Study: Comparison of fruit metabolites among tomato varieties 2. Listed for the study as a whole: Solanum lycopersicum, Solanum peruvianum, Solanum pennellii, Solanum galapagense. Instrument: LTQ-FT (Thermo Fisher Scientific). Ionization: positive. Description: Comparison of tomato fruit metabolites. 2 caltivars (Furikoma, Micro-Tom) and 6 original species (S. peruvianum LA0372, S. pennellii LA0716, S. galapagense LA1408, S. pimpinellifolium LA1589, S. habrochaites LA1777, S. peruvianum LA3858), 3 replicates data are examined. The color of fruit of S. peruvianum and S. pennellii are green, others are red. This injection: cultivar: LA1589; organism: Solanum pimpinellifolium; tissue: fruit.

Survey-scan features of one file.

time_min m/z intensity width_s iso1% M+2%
12.01 182.079 2.6e4 5 - -
12.01 811.915 2.4e4 38 - -
12.04 183.084 5.7e4 8 - -
12.04 480.152 2.3e4 8 - -
12.06 268.103 6.4e4 6 - -
12.06 381.035 1.8e4 14 - -
12.09 205.082 4.3e4 6 - -
12.09 796.326 2.9e4 8 - -
12.11 506.197 9.0e4 8 - -
12.11 903.935 2.8e4 12 89 -
12.16 338.253 3.5e4 16 - -
12.19 171.076 3.1e4 11 - -
12.24 810.374 1.4e4 12 - -
12.30 285.102 2.2e4 24 - -
12.33 188.055 1.0e4 13 - -
12.39 171.076 2.8e4 23 - -
12.39 284.093 2.0e4 17 - -
12.39 195.088 1.2e4 13 - -
12.45 285.096 6.8e4 7 - -
12.45 892.372 2.6e4 7 - -
12.45 142.097 2.3e4 29 - -
12.45 261.144 2.2e4 7 - -
12.45 818.912 1.8e4 18 - -
12.49 185.165 2.4e4 11 - -
12.51 294.264 2.2e4 37 - -
12.54 494.168 2.3e4 7 - -
12.57 253.128 4.8e4 7 - -
12.57 143.118 1.0e4 7 - -
12.57 812.258 8.4e3 11 - -
12.57 612.207 8.2e3 16 - -
12.60 286.092 3.5e4 9 - -
12.60 236.184 3.1e4 27 - -
12.60 480.146 2.4e4 9 - -
12.60 204.087 1.0e4 18 - -
12.63 450.142 2.7e4 9 - -
12.63 336.122 2.2e4 12 - -
12.63 540.946 1.8e4 20 - -
12.63 423.109 1.4e4 9 - -
12.66 379.038 4.8e4 24 - -
12.66 249.206 3.3e4 12 - -
12.66 198.185 1.2e4 32 - -
12.66 309.998 1.2e4 24 - -
12.69 494.168 4.8e4 9 32 -
12.69 278.094 2.6e4 5 - -
12.72 380.032 8.6e4 38 - -
12.72 288.090 5.3e4 7 - -
12.72 294.118 4.6e4 7 - -
12.72 811.436 5.2e3 12 - -
12.75 388.109 7.5e4 7 - -
12.75 408.186 4.2e4 19 - -
12.75 564.174 4.2e4 7 - -
12.75 322.150 4.1e4 14 - -
12.75 173.128 2.5e4 14 - -
12.75 382.029 1.0e4 82 - -
12.78 249.206 3.2e4 12 - -
12.78 610.294 7.4e3 37 - -
12.81 278.096 4.6e4 5 - -
12.81 377.041 4.4e4 26 - -
12.81 408.143 3.0e4 9 - -
12.81 236.184 2.9e4 8 - -
12.81 266.233 2.2e4 7 - -
12.84 380.032 8.9e4 7 - -
12.84 480.153 8.0e4 7 - -
12.84 810.397 2.4e4 17 - -
12.84 481.105 1.7e4 9 - -
12.84 198.185 1.2e4 12 - -
12.87 469.353 2.0e4 64 - -
12.87 207.159 1.1e4 19 - -
12.89 538.119 4.5e4 7 - -
12.89 226.057 3.8e4 8 - -
12.89 143.118 1.2e4 51 - -
12.89 324.207 1.2e4 32 - -
12.89 299.073 1.0e4 15 - -
12.92 494.170 6.3e4 10 - -
12.92 502.141 5.0e4 8 - -
12.92 814.212 1.4e4 7 - -
12.92 380.039 5.3e3 21 - -
12.95 322.150 6.8e4 7 - -
12.95 315.048 6.1e4 10 - -
12.95 885.366 5.6e4 9 46 -
12.95 570.203 4.6e4 7 - -
12.95 553.167 4.5e4 5 - -
12.95 575.159 3.7e4 10 - -
12.95 591.133 3.0e4 7 - -
12.95 577.135 2.8e4 5 - -
12.95 142.097 2.0e4 18 - -
12.95 1119.726 1.2e4 18 - -
12.95 812.418 1.0e4 23 - -
12.95 239.212 7.3e3 12 - -
12.98 596.201 2.7e4 5 - -
12.98 342.141 2.4e4 12 - -
12.98 594.184 1.2e4 9 - -
13.01 249.206 3.4e4 7 - -
13.04 288.090 5.4e4 7 - -
13.04 379.038 4.6e4 58 - -
13.04 236.184 2.9e4 9 - -
13.04 368.155 1.4e4 9 - -
13.07 352.160 2.7e4 11 - -
13.07 286.092 2.5e4 13 - -
13.07 302.069 2.2e4 7 - -
13.07 171.076 2.1e4 25 - -
13.07 173.128 1.7e4 13 - -
13.07 206.102 1.3e4 11 - -
13.07 325.113 9.9e3 11 - -
13.07 310.059 7.7e3 7 - -
13.10 285.083 6.4e4 7 - -
13.10 318.100 4.9e4 9 - -
13.10 207.159 1.3e4 41 - -
13.10 224.186 8.8e3 32 - -
13.13 540.142 3.3e4 9 - -
13.13 236.184 3.0e4 9 - -
13.13 378.039 1.9e4 23 - -
13.13 267.144 1.3e4 9 - -
13.13 308.001 9.7e3 42 - -
13.16 380.032 9.0e4 23 16 -
13.16 226.056 2.1e4 5 - -
13.16 198.185 1.3e4 20 - -
13.16 391.284 9.3e3 43 - -
13.19 388.109 2.8e4 11 - -
13.19 648.207 1.6e4 25 - -
13.19 636.206 1.5e4 41 - -
13.19 350.089 1.3e4 11 - -
13.23 336.311 2.0e4 7 - -
13.23 281.123 1.7e4 11 - -
13.23 609.308 5.5e3 17 - -
13.26 294.264 2.5e4 39 - -
13.26 409.134 1.3e4 13 - -
13.28 380.032 8.8e4 10 - -
13.28 298.115 3.8e4 9 - -
13.28 195.088 1.6e4 94 - -
13.28 842.286 1.3e4 11 - -
13.28 369.139 1.2e4 14 - -
13.31 350.090 5.1e4 10 - -
13.31 540.946 2.4e4 85 49 -
13.34 318.101 4.7e4 7 - -
13.34 173.128 1.7e4 31 - -
13.34 1139.651 1.2e4 77 - -
13.37 286.092 4.7e4 8 - -
13.37 346.149 3.0e4 8 - -
13.37 417.142 2.1e4 8 - -
13.37 381.035 1.7e4 34 - -
13.37 276.054 1.3e4 14 - -
13.37 434.169 8.5e3 10 - -
13.40 406.128 3.7e4 8 - -
13.40 142.097 2.5e4 31 - -
13.40 443.159 1.8e4 10 - -
13.42 609.270 6.4e4 89 - -
13.42 542.193 5.4e4 10 - -
13.42 171.076 2.0e4 36 - -
13.42 239.212 7.6e3 26 - -
13.45 346.150 6.5e4 12 - -
13.45 609.291 2.7e4 244 - -
13.45 266.233 2.6e4 61 - -
13.45 309.998 1.2e4 25 - -
13.45 434.122 8.1e3 8 - -
13.45 540.604 7.0e3 15 - -
13.48 217.155 1.2e4 7 - -
13.48 143.118 1.1e4 13 - -
13.51 620.212 6.4e4 9 - -
13.51 218.129 1.5e4 5 - -
13.51 810.934 1.2e4 19 52 -
13.51 324.207 1.1e4 24 - -
13.51 636.206 1.1e4 7 - -
13.54 177.102 3.4e4 9 - -
13.54 249.206 3.3e4 12 - -
13.54 247.129 1.2e4 9 - -
13.54 224.186 1.1e4 10 - -
13.54 1101.661 6.9e3 29 - -
13.54 236.114 5.1e3 16 - -
13.57 380.032 9.1e4 28 - -
13.57 298.114 4.4e4 12 - -
13.57 540.612 3.1e4 71 - -
13.57 611.286 2.3e4 112 - -
13.57 434.122 1.1e4 8 - -
13.57 812.419 9.9e3 46 - -
13.59 666.205 1.3e4 18 - -
13.59 810.377 1.2e4 68 - -
13.59 610.211 9.1e3 73 - -
13.62 381.152 5.4e4 6 - -
13.62 631.198 2.8e4 13 - -
13.62 464.158 1.9e4 12 - -
13.62 382.144 1.7e4 11 - -
13.62 609.309 5.0e3 11 - -
13.64 267.144 3.5e4 21 - -
13.67 208.100 3.2e4 6 - -
13.67 811.918 2.7e4 110 - -
13.67 680.220 2.2e4 13 - -
13.67 336.311 1.6e4 9 - -
13.69 370.152 3.0e4 9 - -
13.69 390.085 2.0e4 12 - -
13.69 586.191 1.5e4 8 - -
13.69 325.149 1.1e4 8 - -
13.72 142.097 2.8e4 31 - -
13.72 610.273 2.4e4 98 - -
13.72 388.181 1.3e4 5 - -
13.72 143.118 1.2e4 8 - -
13.72 612.208 9.8e3 31 - -
13.75 355.102 1.5e4 15 - -
13.77 236.184 3.6e4 13 - -
13.77 286.074 2.6e4 5 - -
